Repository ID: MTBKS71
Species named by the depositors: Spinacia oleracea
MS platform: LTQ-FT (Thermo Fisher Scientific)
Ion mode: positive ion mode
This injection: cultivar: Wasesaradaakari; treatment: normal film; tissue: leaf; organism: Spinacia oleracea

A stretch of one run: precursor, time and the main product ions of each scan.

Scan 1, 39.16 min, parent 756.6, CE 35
Mz <- c(234.3, 419.5, 441.3, 457.6, 478.4, 488.0, 496.2, 500.2, 573.4, 615.3, 618.3, 720.0, 725.3, 738.1)
abundance <- c(0.11, 0.09, 0.14, 0.09, 1.00, 0.05, 0.67, 0.71, 0.16, 0.38, 0.18, 0.11, 0.08, 0.33)

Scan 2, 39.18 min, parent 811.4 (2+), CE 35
Mz <- c(666.0, 679.7, 680.4, 722.6, 736.6, 737.4, 788.0, 793.0, 1065.4, 1066.3, 1164.4, 1165.4, 1221.5, 1222.5)
abundance <- c(0.20, 0.37, 0.40, 0.19, 1.00, 0.16, 0.16, 0.07, 0.09, 0.06, 0.20, 0.15, 0.11, 0.09)

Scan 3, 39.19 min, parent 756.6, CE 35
Mz <- c(313.1, 421.2, 441.3, 478.2, 496.2, 500.3, 573.5, 598.4, 738.1)
abundance <- c(0.07, 0.07, 0.28, 0.35, 0.88, 1.00, 0.42, 0.12, 0.19)

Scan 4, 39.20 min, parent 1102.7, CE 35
Mz <- c(339.2, 485.3, 486.2, 504.4, 607.2, 608.3, 647.2, 648.3, 665.2, 666.3, 892.4, 1044.4, 1083.4, 1084.4)
abundance <- c(0.09, 0.22, 0.22, 0.08, 0.09, 0.12, 0.22, 0.29, 1.00, 0.97, 0.11, 0.17, 0.09, 0.42)

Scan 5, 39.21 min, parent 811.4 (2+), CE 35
Mz <- c(666.1, 680.0, 680.9, 722.3, 723.0, 736.6, 737.5, 788.1, 1065.4, 1066.4, 1164.4, 1165.4, 1221.5, 1222.5)
abundance <- c(0.23, 0.66, 0.12, 0.09, 0.12, 1.00, 0.18, 0.15, 0.08, 0.07, 0.17, 0.15, 0.09, 0.07)

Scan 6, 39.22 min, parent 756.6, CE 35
Mz <- c(416.6, 462.0, 478.1, 496.5, 500.4, 517.9, 544.4, 573.4, 584.2, 615.3, 718.0, 720.1, 738.3)
abundance <- c(0.06, 0.08, 0.70, 1.00, 0.85, 0.26, 0.05, 0.23, 0.09, 0.17, 0.08, 0.08, 0.15)

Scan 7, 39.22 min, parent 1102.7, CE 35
Mz <- c(339.2, 485.3, 486.3, 487.2, 607.2, 608.2, 647.3, 648.3, 665.3, 666.3, 892.4, 1043.8, 1044.4, 1084.6)
abundance <- c(0.10, 0.19, 0.28, 0.09, 0.11, 0.11, 0.24, 0.28, 1.00, 0.99, 0.12, 0.09, 0.23, 0.41)

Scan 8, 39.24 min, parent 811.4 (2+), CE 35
Mz <- c(666.0, 680.1, 681.0, 722.6, 736.6, 737.4, 787.7, 788.5, 792.9, 1065.3, 1164.4, 1165.5, 1221.5, 1222.5)
abundance <- c(0.21, 0.76, 0.13, 0.19, 1.00, 0.25, 0.08, 0.14, 0.08, 0.09, 0.20, 0.20, 0.11, 0.09)

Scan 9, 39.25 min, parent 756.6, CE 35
Mz <- c(478.3, 495.7, 496.5, 500.4, 514.1, 528.5, 545.3, 615.6, 638.1, 642.5, 656.2, 720.4, 729.3, 738.7)
abundance <- c(0.42, 0.13, 0.88, 1.00, 0.13, 0.13, 0.22, 0.46, 0.13, 0.10, 0.10, 0.17, 0.21, 0.22)

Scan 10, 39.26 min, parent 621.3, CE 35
Mz <- c(487.2, 529.1, 533.3, 561.2, 562.3, 589.1, 593.3, 594.2)
abundance <- c(0.02, 0.03, 0.07, 1.00, 0.07, 0.09, 0.30, 0.02)

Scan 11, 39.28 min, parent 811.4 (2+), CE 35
Mz <- c(666.1, 679.7, 680.5, 722.3, 723.0, 736.6, 737.5, 788.5, 1065.4, 1066.4, 1164.5, 1165.5, 1221.5, 1222.5)
abundance <- c(0.21, 0.33, 0.51, 0.08, 0.11, 1.00, 0.17, 0.12, 0.07, 0.07, 0.16, 0.16, 0.10, 0.08)

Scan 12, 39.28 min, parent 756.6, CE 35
Mz <- c(290.0, 416.0, 473.1, 478.7, 496.3, 500.3, 518.3, 549.3, 551.6, 573.6, 614.8, 615.4, 643.3, 658.4)
abundance <- c(0.06, 0.07, 0.13, 0.30, 0.57, 1.00, 0.07, 0.14, 0.08, 0.12, 0.09, 0.10, 0.31, 0.04)

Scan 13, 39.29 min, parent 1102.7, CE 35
Mz <- c(485.3, 486.2, 607.3, 608.2, 647.2, 648.3, 665.3, 666.3, 893.1, 971.4, 1043.5, 1044.5, 1083.7, 1084.5)
abundance <- c(0.21, 0.19, 0.11, 0.12, 0.29, 0.27, 1.00, 0.75, 0.08, 0.07, 0.10, 0.18, 0.15, 0.32)

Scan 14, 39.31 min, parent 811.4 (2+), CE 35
Mz <- c(666.1, 680.1, 680.9, 722.6, 727.8, 736.6, 737.5, 788.0, 794.0, 1065.4, 1164.5, 1165.5, 1221.5, 1222.5)
abundance <- c(0.23, 0.67, 0.08, 0.22, 0.06, 1.00, 0.19, 0.15, 0.06, 0.08, 0.20, 0.12, 0.09, 0.07)

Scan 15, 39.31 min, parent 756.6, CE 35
Mz <- c(303.3, 478.4, 496.4, 500.4, 506.1, 518.3, 573.6, 615.7, 639.4, 658.2, 676.6, 682.1, 702.1, 730.2)
abundance <- c(0.06, 0.50, 1.00, 0.92, 0.24, 0.22, 0.06, 0.14, 0.20, 0.09, 0.15, 0.31, 0.22, 0.08)

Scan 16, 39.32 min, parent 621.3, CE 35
Mz <- c(533.3, 561.3, 562.3, 589.2, 593.3)
abundance <- c(0.06, 1.00, 0.07, 0.09, 0.27)

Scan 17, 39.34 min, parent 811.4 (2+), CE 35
Mz <- c(666.1, 680.1, 680.9, 722.6, 736.3, 737.0, 788.0, 793.1, 1065.5, 1066.4, 1164.5, 1165.4, 1221.4, 1222.4)
abundance <- c(0.29, 1.00, 0.24, 0.28, 0.63, 0.98, 0.19, 0.12, 0.14, 0.13, 0.22, 0.28, 0.14, 0.15)

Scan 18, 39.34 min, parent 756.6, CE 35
Mz <- c(225.1, 310.1, 405.0, 478.3, 496.2, 500.2, 548.2, 591.1, 597.1, 696.3, 713.3, 721.7, 724.6, 738.3)
abundance <- c(0.23, 0.16, 0.10, 1.00, 0.74, 0.81, 0.16, 0.19, 0.18, 0.08, 0.17, 0.12, 0.12, 0.11)

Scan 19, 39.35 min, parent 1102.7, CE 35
Mz <- c(339.2, 485.2, 486.2, 607.3, 608.2, 647.2, 648.3, 665.2, 666.2, 874.3, 892.4, 1044.4, 1083.5, 1084.6)
abundance <- c(0.07, 0.18, 0.19, 0.09, 0.09, 0.28, 0.36, 0.96, 1.00, 0.06, 0.13, 0.36, 0.07, 0.39)

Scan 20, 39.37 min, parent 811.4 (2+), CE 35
Mz <- c(666.1, 680.0, 681.0, 722.6, 728.2, 736.6, 737.5, 788.2, 793.3, 1065.4, 1164.4, 1165.4, 1221.5, 1222.5)
abundance <- c(0.18, 0.66, 0.12, 0.18, 0.06, 1.00, 0.16, 0.15, 0.09, 0.08, 0.17, 0.12, 0.09, 0.09)

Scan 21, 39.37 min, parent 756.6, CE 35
Mz <- c(328.4, 364.5, 409.7, 441.2, 478.5, 488.8, 496.1, 500.3, 518.2, 537.2, 573.3, 655.9, 693.8, 710.2)
abundance <- c(0.15, 0.11, 0.08, 0.19, 1.00, 0.09, 0.42, 0.93, 0.22, 0.06, 0.29, 0.24, 0.15, 0.10)

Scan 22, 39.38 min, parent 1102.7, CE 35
Mz <- c(339.2, 485.2, 486.2, 607.2, 608.3, 647.2, 648.3, 665.3, 666.2, 892.4, 893.5, 1043.6, 1044.4, 1084.6)
abundance <- c(0.09, 0.17, 0.21, 0.10, 0.10, 0.23, 0.28, 0.78, 1.00, 0.07, 0.11, 0.08, 0.27, 0.46)

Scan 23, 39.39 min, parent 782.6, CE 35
Mz <- c(269.7, 326.2, 355.3, 500.5, 504.2, 518.4, 640.9, 641.5, 651.3, 652.2, 694.0, 700.4, 763.8, 765.0)
abundance <- c(0.03, 0.04, 0.27, 0.08, 0.09, 0.11, 0.19, 1.00, 0.03, 0.04, 0.03, 0.03, 0.03, 0.03)

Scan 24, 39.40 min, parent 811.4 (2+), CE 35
Mz <- c(665.8, 666.5, 679.7, 680.5, 723.0, 736.6, 737.4, 788.1, 793.1, 1065.3, 1066.4, 1164.5, 1165.5, 1221.4)
abundance <- c(0.15, 0.19, 0.31, 0.55, 0.14, 1.00, 0.27, 0.16, 0.10, 0.10, 0.09, 0.20, 0.19, 0.11)

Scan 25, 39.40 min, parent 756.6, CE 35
Mz <- c(330.0, 340.6, 478.3, 496.3, 500.2, 500.9, 518.5, 614.3, 615.1, 634.1, 696.4, 728.3)
abundance <- c(0.12, 0.08, 0.55, 0.40, 1.00, 0.05, 0.14, 0.04, 0.03, 0.10, 0.03, 0.07)

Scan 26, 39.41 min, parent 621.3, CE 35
Mz <- c(423.1, 487.2, 529.2, 533.3, 561.2, 562.3, 589.2, 593.2, 594.2)
abundance <- c(0.02, 0.02, 0.02, 0.07, 1.00, 0.10, 0.08, 0.29, 0.03)

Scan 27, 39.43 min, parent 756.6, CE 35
Mz <- c(235.1, 441.3, 476.2, 477.3, 478.6, 492.4, 496.1, 500.4, 544.2, 615.4, 658.4, 697.1, 713.4)
abundance <- c(0.11, 0.08, 0.13, 0.06, 0.52, 0.27, 0.43, 1.00, 0.26, 0.09, 0.11, 0.09, 0.07)

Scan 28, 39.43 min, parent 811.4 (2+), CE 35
Mz <- c(666.0, 679.8, 680.5, 722.6, 727.7, 736.2, 737.0, 788.0, 793.6, 1065.4, 1164.5, 1165.5, 1221.5, 1222.5)
abundance <- c(0.34, 0.60, 0.73, 0.30, 0.11, 0.79, 1.00, 0.25, 0.14, 0.16, 0.31, 0.22, 0.16, 0.11)

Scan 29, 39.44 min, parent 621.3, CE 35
Mz <- c(423.2, 487.2, 529.2, 533.2, 561.2, 562.2, 589.2, 593.2, 594.4)
abundance <- c(0.02, 0.03, 0.03, 0.07, 1.00, 0.08, 0.08, 0.27, 0.02)

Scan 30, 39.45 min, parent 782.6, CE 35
Mz <- c(281.0, 355.2, 500.4, 504.3, 518.5, 553.2, 599.5, 623.7, 641.5, 651.8, 720.4, 722.3, 723.3, 764.3)
abundance <- c(0.03, 0.13, 0.08, 0.06, 0.05, 0.04, 0.05, 0.05, 1.00, 0.04, 0.03, 0.12, 0.09, 0.03)

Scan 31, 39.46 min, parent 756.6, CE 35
Mz <- c(239.1, 478.3, 496.3, 500.3, 514.5, 518.5, 573.4, 580.6, 624.8, 632.1, 697.3, 710.0, 712.4)
abundance <- c(0.21, 0.60, 0.50, 1.00, 0.11, 0.05, 0.17, 0.02, 0.13, 0.06, 0.17, 0.10, 0.07)

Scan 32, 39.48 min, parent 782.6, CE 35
Mz <- c(355.3, 500.3, 504.3, 518.0, 522.5, 539.9, 599.5, 641.5, 708.4, 722.4, 723.6)
abundance <- c(0.16, 0.09, 0.09, 0.03, 0.09, 0.02, 0.04, 1.00, 0.07, 0.05, 0.03)

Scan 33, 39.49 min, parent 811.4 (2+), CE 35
Mz <- c(666.1, 680.1, 681.1, 722.3, 723.0, 736.5, 737.4, 787.8, 788.5, 1065.4, 1164.5, 1165.5, 1221.5, 1222.5)
abundance <- c(0.23, 0.75, 0.13, 0.10, 0.14, 1.00, 0.19, 0.08, 0.13, 0.10, 0.22, 0.16, 0.10, 0.09)

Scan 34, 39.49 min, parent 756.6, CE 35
Mz <- c(285.4, 433.8, 478.3, 496.5, 500.4, 537.4, 547.2, 559.2, 573.3, 576.3, 613.3, 622.2, 631.4, 733.5)
abundance <- c(0.15, 0.14, 0.65, 1.00, 0.76, 0.11, 0.08, 0.12, 0.20, 0.06, 0.11, 0.22, 0.09, 0.13)

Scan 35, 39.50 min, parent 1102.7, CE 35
Mz <- c(485.4, 486.3, 487.2, 504.3, 607.3, 647.2, 648.4, 665.3, 666.3, 892.3, 893.3, 1043.9, 1044.5, 1084.6)
abundance <- c(0.16, 0.21, 0.06, 0.10, 0.09, 0.16, 0.21, 0.80, 1.00, 0.08, 0.07, 0.05, 0.22, 0.36)

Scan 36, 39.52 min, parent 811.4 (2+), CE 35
Mz <- c(665.7, 666.3, 680.0, 681.0, 723.1, 736.6, 737.6, 788.5, 793.2, 1065.4, 1066.4, 1164.4, 1165.5, 1221.4)
abundance <- c(0.09, 0.13, 0.76, 0.11, 0.15, 1.00, 0.17, 0.14, 0.09, 0.08, 0.08, 0.16, 0.16, 0.08)

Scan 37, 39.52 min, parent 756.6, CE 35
Mz <- c(240.0, 359.4, 414.3, 476.3, 478.1, 478.7, 496.4, 500.2, 535.8, 550.8, 573.7, 659.2, 680.4, 739.4)
abundance <- c(0.06, 0.11, 0.07, 0.10, 0.62, 0.08, 1.00, 0.46, 0.08, 0.09, 0.14, 0.13, 0.08, 0.07)

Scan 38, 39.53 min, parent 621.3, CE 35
Mz <- c(487.2, 529.2, 533.3, 561.2, 562.3, 589.2, 593.2, 594.2)
abundance <- c(0.02, 0.02, 0.06, 1.00, 0.08, 0.09, 0.29, 0.03)

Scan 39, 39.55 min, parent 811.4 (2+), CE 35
Mz <- c(666.1, 679.7, 680.4, 722.3, 723.0, 736.6, 737.4, 788.5, 1065.3, 1066.4, 1164.4, 1165.5, 1221.5, 1222.5)
abundance <- c(0.25, 0.32, 0.52, 0.11, 0.15, 1.00, 0.18, 0.14, 0.10, 0.07, 0.20, 0.19, 0.10, 0.11)

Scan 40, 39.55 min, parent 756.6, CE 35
Mz <- c(258.3, 284.7, 440.9, 449.2, 477.2, 478.4, 496.4, 500.3, 504.1, 573.5, 578.7, 615.4, 738.5)
abundance <- c(0.08, 0.07, 0.13, 0.07, 0.06, 0.83, 1.00, 0.62, 0.16, 0.14, 0.11, 0.26, 0.03)

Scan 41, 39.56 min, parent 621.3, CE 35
Mz <- c(487.3, 533.3, 561.2, 562.2, 589.2, 593.3, 594.2)
abundance <- c(0.02, 0.06, 1.00, 0.09, 0.09, 0.29, 0.03)

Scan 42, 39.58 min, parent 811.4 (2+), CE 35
Mz <- c(666.1, 680.0, 680.9, 722.7, 727.7, 736.5, 737.4, 788.1, 793.0, 1065.4, 1164.4, 1165.5, 1221.5, 1222.4)
abundance <- c(0.25, 0.61, 0.13, 0.20, 0.07, 1.00, 0.23, 0.15, 0.09, 0.08, 0.21, 0.15, 0.10, 0.08)

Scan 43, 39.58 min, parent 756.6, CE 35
Mz <- c(262.1, 344.2, 478.1, 496.3, 500.2, 500.9, 527.5, 571.9, 573.5, 607.2, 614.1, 622.5, 625.4, 679.1)
abundance <- c(0.09, 0.09, 0.19, 1.00, 1.00, 0.05, 0.05, 0.05, 0.09, 0.18, 0.08, 0.08, 0.10, 0.07)

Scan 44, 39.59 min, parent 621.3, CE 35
Mz <- c(487.3, 529.1, 533.3, 561.2, 562.2, 589.2, 593.3, 594.3)
abundance <- c(0.02, 0.02, 0.06, 1.00, 0.08, 0.09, 0.31, 0.02)

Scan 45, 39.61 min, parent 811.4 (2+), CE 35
Mz <- c(666.1, 680.0, 680.9, 722.6, 727.6, 736.6, 737.4, 788.0, 793.2, 1065.4, 1164.5, 1165.5, 1221.5, 1222.4)
abundance <- c(0.28, 0.64, 0.14, 0.24, 0.05, 1.00, 0.19, 0.15, 0.09, 0.09, 0.21, 0.17, 0.10, 0.09)

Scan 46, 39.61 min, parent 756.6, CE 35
Mz <- c(407.1, 422.6, 478.2, 496.4, 500.3, 518.6, 573.4, 614.6, 615.6, 735.2)
abundance <- c(0.10, 0.11, 1.00, 0.43, 0.77, 0.15, 0.12, 0.09, 0.19, 0.15)

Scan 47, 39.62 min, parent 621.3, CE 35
Mz <- c(487.2, 529.2, 533.3, 561.3, 562.3, 589.2, 593.3, 594.3)
abundance <- c(0.02, 0.02, 0.06, 1.00, 0.11, 0.08, 0.29, 0.03)

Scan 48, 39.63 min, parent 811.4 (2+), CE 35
Mz <- c(665.8, 666.5, 680.0, 680.9, 722.6, 736.6, 737.5, 788.1, 793.1, 1065.4, 1164.5, 1165.5, 1221.4, 1222.5)
abundance <- c(0.12, 0.15, 0.65, 0.13, 0.18, 1.00, 0.20, 0.14, 0.08, 0.07, 0.18, 0.12, 0.09, 0.07)

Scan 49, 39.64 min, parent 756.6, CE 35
Mz <- c(280.6, 336.1, 374.0, 496.3, 500.3, 544.2, 545.5, 560.3, 573.7, 602.6, 615.4, 630.1, 632.0, 737.7)
abundance <- c(0.12, 0.19, 0.05, 0.41, 1.00, 0.08, 0.03, 0.18, 0.20, 0.07, 0.21, 0.03, 0.12, 0.07)

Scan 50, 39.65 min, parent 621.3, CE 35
Mz <- c(529.2, 533.3, 561.2, 562.3, 589.2, 593.3, 594.3)
abundance <- c(0.02, 0.07, 1.00, 0.07, 0.09, 0.30, 0.02)

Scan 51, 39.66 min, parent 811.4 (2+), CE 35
Mz <- c(665.8, 666.4, 680.1, 681.0, 722.6, 736.6, 737.4, 788.1, 1065.4, 1066.4, 1164.5, 1165.4, 1221.5, 1222.5)
abundance <- c(0.10, 0.15, 0.70, 0.11, 0.19, 1.00, 0.20, 0.16, 0.08, 0.07, 0.23, 0.13, 0.13, 0.09)

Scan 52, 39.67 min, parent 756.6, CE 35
Mz <- c(407.0, 421.2, 478.5, 496.4, 500.3, 573.3, 615.6, 625.3, 626.5, 643.5, 679.1, 711.4, 738.4)
abundance <- c(0.12, 0.09, 0.43, 1.00, 0.88, 0.34, 0.12, 0.34, 0.14, 0.14, 0.13, 0.07, 0.26)

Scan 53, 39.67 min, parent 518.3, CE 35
Mz <- c(184.2, 500.3)
abundance <- c(0.36, 1.00)

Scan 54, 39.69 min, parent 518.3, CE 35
Mz <- c(184.2, 500.3)
abundance <- c(0.38, 1.00)

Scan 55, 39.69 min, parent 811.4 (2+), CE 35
Mz <- c(666.0, 680.0, 681.0, 722.7, 736.2, 736.9, 788.1, 793.5, 1065.4, 1066.4, 1164.4, 1165.4, 1221.5, 1222.5)
abundance <- c(0.33, 1.00, 0.17, 0.29, 0.69, 1.00, 0.27, 0.14, 0.14, 0.11, 0.33, 0.27, 0.17, 0.12)

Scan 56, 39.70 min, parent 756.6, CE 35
Mz <- c(245.2, 441.4, 444.6, 478.3, 496.5, 500.2, 518.2, 573.4, 614.6, 615.5)
abundance <- c(0.11, 0.14, 0.48, 0.35, 0.25, 1.00, 0.16, 0.06, 0.07, 0.42)

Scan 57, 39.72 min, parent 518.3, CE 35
Mz <- c(184.2, 500.3)
abundance <- c(0.37, 1.00)

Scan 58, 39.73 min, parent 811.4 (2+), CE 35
Mz <- c(666.1, 680.1, 680.9, 722.6, 736.2, 737.0, 788.2, 793.0, 1065.4, 1066.5, 1164.5, 1165.5, 1221.4, 1222.4)
abundance <- c(0.29, 0.87, 0.21, 0.29, 0.54, 1.00, 0.30, 0.10, 0.11, 0.09, 0.26, 0.21, 0.10, 0.14)

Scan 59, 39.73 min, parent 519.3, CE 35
Mz <- c(184.1, 185.2, 500.3, 501.3)
abundance <- c(0.44, 0.07, 0.45, 1.00)

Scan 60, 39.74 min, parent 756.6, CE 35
Mz <- c(283.3, 308.1, 317.4, 318.4, 359.6, 381.1, 478.4, 496.1, 500.2, 518.3, 573.4, 578.0, 656.1, 657.9)
abundance <- c(0.14, 0.39, 0.13, 0.69, 0.17, 0.16, 0.67, 0.80, 1.00, 0.60, 0.29, 0.18, 0.24, 0.15)

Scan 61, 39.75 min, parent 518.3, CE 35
Mz <- c(184.2, 500.3)
abundance <- c(0.40, 1.00)

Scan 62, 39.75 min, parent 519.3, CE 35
Mz <- c(184.2, 185.2, 500.3, 501.3)
abundance <- c(0.44, 0.07, 0.35, 1.00)

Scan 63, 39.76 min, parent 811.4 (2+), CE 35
Mz <- c(665.7, 666.5, 679.8, 680.4, 722.7, 736.3, 737.0, 788.1, 1065.4, 1066.4, 1164.4, 1165.5, 1221.4, 1222.4)
abundance <- c(0.16, 0.21, 0.51, 0.66, 0.27, 0.73, 1.00, 0.18, 0.11, 0.12, 0.29, 0.25, 0.15, 0.11)

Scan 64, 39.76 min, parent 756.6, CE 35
Mz <- c(386.4, 419.4, 476.3, 478.3, 480.0, 496.2, 500.4, 573.6, 625.5, 638.4, 657.2, 658.4, 738.2, 739.1)
abundance <- c(0.08, 0.03, 0.11, 0.22, 0.16, 0.61, 1.00, 0.07, 0.03, 0.10, 0.24, 0.11, 0.04, 0.08)

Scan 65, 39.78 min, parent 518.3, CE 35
Mz <- c(184.2, 500.3)
abundance <- c(0.37, 1.00)

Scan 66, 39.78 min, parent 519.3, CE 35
Mz <- c(184.0, 185.1, 500.3, 501.3)
abundance <- c(0.41, 0.06, 0.36, 1.00)

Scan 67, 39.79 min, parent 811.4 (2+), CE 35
Mz <- c(666.1, 680.1, 680.9, 722.6, 736.6, 737.4, 788.3, 793.5, 1065.4, 1066.4, 1164.5, 1165.5, 1221.5, 1222.5)
abundance <- c(0.29, 0.72, 0.13, 0.20, 1.00, 0.28, 0.16, 0.09, 0.09, 0.08, 0.16, 0.16, 0.07, 0.10)

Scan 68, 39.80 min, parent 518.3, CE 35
Mz <- c(184.1, 500.3)
abundance <- c(0.37, 1.00)

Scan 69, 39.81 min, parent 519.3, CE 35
Mz <- c(184.1, 185.2, 500.3, 501.3)
abundance <- c(0.40, 0.08, 0.42, 1.00)

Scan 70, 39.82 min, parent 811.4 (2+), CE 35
Mz <- c(666.1, 680.0, 681.0, 722.6, 736.5, 737.4, 788.0, 793.1, 1065.4, 1066.4, 1164.4, 1165.4, 1221.6, 1222.5)
abundance <- c(0.25, 0.80, 0.12, 0.18, 1.00, 0.18, 0.16, 0.07, 0.08, 0.06, 0.19, 0.17, 0.10, 0.08)

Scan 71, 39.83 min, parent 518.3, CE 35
Mz <- c(184.2, 500.3)
abundance <- c(0.36, 1.00)

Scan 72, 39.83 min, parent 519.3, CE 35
Mz <- c(184.1, 185.2, 500.3, 501.3)
abundance <- c(0.42, 0.07, 0.44, 1.00)

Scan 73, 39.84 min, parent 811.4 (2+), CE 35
Mz <- c(666.0, 680.1, 681.0, 722.3, 723.1, 736.2, 737.0, 788.1, 793.5, 1065.4, 1164.5, 1165.5, 1221.5, 1222.5)
abundance <- c(0.27, 0.85, 0.17, 0.10, 0.19, 0.57, 1.00, 0.16, 0.10, 0.14, 0.24, 0.20, 0.10, 0.09)

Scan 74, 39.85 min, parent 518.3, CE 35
Mz <- c(184.2, 500.3)
abundance <- c(0.32, 1.00)

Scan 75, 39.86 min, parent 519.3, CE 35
Mz <- c(184.1, 185.2, 500.3, 501.3)
abundance <- c(0.44, 0.08, 0.49, 1.00)

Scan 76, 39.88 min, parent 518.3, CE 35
Mz <- c(184.1, 500.3)
abundance <- c(0.36, 1.00)

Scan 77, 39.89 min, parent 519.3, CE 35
Mz <- c(184.1, 185.2, 500.3, 501.3)
abundance <- c(0.54, 0.09, 0.57, 1.00)

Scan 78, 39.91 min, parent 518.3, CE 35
Mz <- c(184.1, 500.4)
abundance <- c(0.36, 1.00)

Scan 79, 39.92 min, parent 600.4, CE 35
Mz <- c(203.1, 221.1, 222.1, 247.2, 299.2, 391.3, 419.3, 427.3, 507.3, 508.3, 525.3, 563.4, 581.3, 582.3)
abundance <- c(0.16, 1.00, 0.14, 0.11, 0.14, 0.31, 0.14, 0.23, 0.28, 0.08, 0.08, 0.09, 0.38, 0.18)

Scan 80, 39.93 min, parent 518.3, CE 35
Mz <- c(184.2, 500.3)
abundance <- c(0.36, 1.00)

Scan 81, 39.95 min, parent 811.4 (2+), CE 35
Mz <- c(666.2, 680.1, 681.0, 722.6, 736.5, 737.4, 788.1, 793.2, 1065.4, 1066.4, 1164.5, 1165.5, 1221.5, 1222.4)
abundance <- c(0.22, 0.67, 0.09, 0.20, 1.00, 0.20, 0.17, 0.08, 0.10, 0.06, 0.22, 0.17, 0.07, 0.08)

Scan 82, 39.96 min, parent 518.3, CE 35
Mz <- c(184.2, 500.3)
abundance <- c(0.36, 1.00)

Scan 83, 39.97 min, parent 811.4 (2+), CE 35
Mz <- c(666.0, 680.1, 681.0, 722.6, 736.3, 737.0, 788.1, 793.4, 1065.5, 1066.4, 1164.4, 1165.5, 1221.5, 1222.5)
abundance <- c(0.29, 1.00, 0.19, 0.32, 0.74, 0.94, 0.21, 0.13, 0.15, 0.09, 0.31, 0.28, 0.16, 0.11)

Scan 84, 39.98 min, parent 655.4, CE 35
Mz <- c(298.2, 344.9, 370.9, 385.0, 431.0, 532.6, 540.1, 557.3, 578.8, 592.1, 599.1, 627.3, 636.6)
abundance <- c(0.06, 0.05, 0.17, 0.11, 0.19, 0.13, 0.06, 0.07, 0.08, 0.08, 0.10, 0.16, 1.00)

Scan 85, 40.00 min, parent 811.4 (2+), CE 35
Mz <- c(666.1, 666.9, 680.0, 681.0, 722.6, 736.6, 737.4, 788.4, 1065.4, 1066.5, 1164.4, 1165.5, 1221.5, 1222.4)
abundance <- c(0.29, 0.06, 0.73, 0.19, 0.18, 1.00, 0.26, 0.18, 0.09, 0.09, 0.16, 0.21, 0.11, 0.12)

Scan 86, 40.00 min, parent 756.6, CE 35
Mz <- c(416.0, 437.1, 471.5, 478.1, 496.2, 500.4, 502.6, 518.3, 573.5, 616.8, 657.1, 693.5, 711.4, 738.2)
abundance <- c(0.11, 0.46, 0.22, 0.67, 0.66, 1.00, 0.12, 0.12, 0.16, 0.13, 0.24, 0.29, 0.13, 0.19)

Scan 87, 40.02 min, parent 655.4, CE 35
Mz <- c(253.3, 298.2, 383.6, 462.0, 515.2, 524.5, 530.6, 540.2, 556.7, 573.6, 638.5)
abundance <- c(0.77, 0.54, 0.22, 0.18, 0.12, 0.72, 0.31, 0.42, 0.16, 0.24, 1.00)

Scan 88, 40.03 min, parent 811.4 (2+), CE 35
Mz <- c(665.9, 666.5, 679.7, 680.5, 722.6, 736.6, 737.5, 787.7, 788.5, 1065.5, 1164.5, 1165.5, 1221.5, 1222.6)
abundance <- c(0.11, 0.13, 0.29, 0.57, 0.18, 1.00, 0.20, 0.08, 0.11, 0.12, 0.19, 0.15, 0.08, 0.08)

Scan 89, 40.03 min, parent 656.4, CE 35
Mz <- c(248.3, 413.9, 463.2, 480.2, 534.7, 584.3, 597.7, 628.4, 638.5)
abundance <- c(0.39, 0.27, 0.72, 0.52, 0.41, 0.32, 0.36, 0.30, 1.00)

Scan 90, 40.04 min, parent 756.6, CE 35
Mz <- c(243.4, 290.8, 419.5, 455.3, 472.2, 478.4, 496.4, 500.3, 517.3, 519.3, 573.7, 615.5, 693.2, 720.3)
abundance <- c(0.05, 0.08, 0.04, 0.13, 0.06, 0.44, 0.34, 1.00, 0.05, 0.05, 0.12, 0.11, 0.29, 0.04)

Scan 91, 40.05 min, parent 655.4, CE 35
Mz <- c(361.4, 370.3, 436.6, 497.4, 540.3, 557.3, 566.7, 597.2, 600.6, 618.9, 626.9, 636.5, 637.5)
abundance <- c(0.27, 0.20, 0.17, 0.27, 0.31, 0.47, 0.25, 0.19, 0.11, 0.44, 1.00, 0.40, 0.21)
